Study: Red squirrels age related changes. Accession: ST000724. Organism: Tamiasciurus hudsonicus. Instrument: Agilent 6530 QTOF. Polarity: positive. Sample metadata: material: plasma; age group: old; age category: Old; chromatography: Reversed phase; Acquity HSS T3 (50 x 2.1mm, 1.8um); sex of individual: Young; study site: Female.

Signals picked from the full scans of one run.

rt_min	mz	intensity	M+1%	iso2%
21.12	302.306	2.5e3	-	-
21.14	289.179	6.4e3	27	-
21.14	393.262	4.6e3	28	-
21.14	273.186	4.0e3	24	-
21.15	277.216	1.2e4	22	-
21.15	403.246	7.5e3	-	-
21.15	318.218	6.0e3	-	-
21.15	373.237	4.5e3	24	-
21.15	349.236	2.6e3	-	-
21.16	333.202	3.9e3	-	-
21.16	554.347	3.5e3	39	-
21.17	339.250	6.9e3	-	-
21.17	401.235	3.1e3	33	-
21.18	970.929	5.6e3	-	-
21.18	971.050	5.0e3	-	-
21.18	976.696	2.5e3	-	-
21.20	405.227	1.2e4	24	-
21.21	595.417	7.0e3	36	-
21.23	253.202	7.0e3	-	-
21.23	455.317	4.2e3	-	-
21.24	247.169	5.3e3	-	-
21.24	455.312	4.3e3	-	-
21.24	433.325	2.8e3	-	-
21.24	311.218	2.7e3	-	-
21.25	421.257	5.4e3	25	-
21.26	337.238	4.0e3	26	-
21.26	429.264	2.7e3	-	-
21.27	385.237	3.0e3	-	-
21.27	562.349	6.8e3	36	11
21.28	183.174	1.3e4	-	-
21.28	243.196	1.1e4	18	-
21.28	540.367	9.3e3	35	-
21.28	691.419	4.5e3	57	18
21.28	587.360	2.9e3	43	-
21.28	645.363	2.6e3	39	-
21.29	281.248	1.2e4	23	-
21.29	673.465	1.1e4	-	-
21.29	291.196	5.1e3	23	-
21.29	355.222	3.5e3	-	-
21.29	380.279	3.0e3	-	-
21.30	269.211	1.5e4	18	-
21.30	283.229	8.2e3	22	11
21.30	315.196	7.0e3	25	-
21.30	299.257	4.8e3	-	-
21.30	681.471	3.9e3	-	-
21.30	325.173	3.8e3	19	-
21.30	335.223	2.8e3	-	-
21.31	307.259	3.9e3	-	-
21.32	383.207	2.9e3	-	-
21.32	259.206	2.6e3	-	-
21.32	289.251	6.8e3	27	-
21.32	333.201	2.7e3	-	-
21.33	402.358	7.7e3	30	-
21.34	371.327	1.3e4	-	-
21.34	393.306	6.3e3	25	-
21.35	289.180	6.7e3	-	-
21.36	353.234	5.2e3	25	-
21.37	427.284	7.3e3	25	-
21.38	223.134	1.3e4	17	-
21.38	167.087	2.5e3	-	-
21.39	429.270	4.0e3	-	-
21.40	447.274	3.0e3	-	-
21.41	468.309	7.2e3	35	-
21.41	516.309	3.8e3	43	-
21.42	492.310	6.3e3	-	-
21.42	514.291	3.1e3	-	-
21.42	490.294	2.8e3	-	-
21.43	380.276	2.5e3	-	-
21.44	116.986	5.7e3	-	-
21.44	395.276	2.6e3	30	-
21.45	253.215	3.9e3	22	-
21.45	271.226	3.0e3	26	-
21.46	305.222	3.0e3	-	-
21.46	142.977	2.5e3	-	-
21.47	297.242	1.6e4	23	-
21.47	247.226	5.4e3	22	-
21.47	335.208	5.1e3	-	-
21.48	405.264	2.5e3	-	-
21.50	327.233	2.8e3	-	-
21.51	382.441	2.5e3	-	-
21.52	289.178	1.4e4	16	-
21.52	421.234	1.1e4	-	-
21.52	373.237	8.9e3	28	-
21.52	249.184	6.3e3	22	-
21.52	399.252	5.1e3	26	-
21.52	129.980	2.8e3	-	-
21.53	237.220	4.2e3	-	-
21.54	427.285	4.0e3	-	-
21.54	311.198	3.6e3	-	-
21.55	561.378	9.7e3	36	11
21.55	261.220	3.3e3	-	-
21.55	398.362	3.2e3	42	-
21.55	493.354	2.9e3	-	-
21.55	772.448	2.6e3	60	-
21.56	299.201	9.1e3	23	-
21.56	655.394	2.8e3	-	-
21.56	348.224	2.6e3	-	-
21.57	777.402	1.5e4	48	15
21.57	294.211	3.0e3	-	-
21.57	313.234	7.0e3	23	-
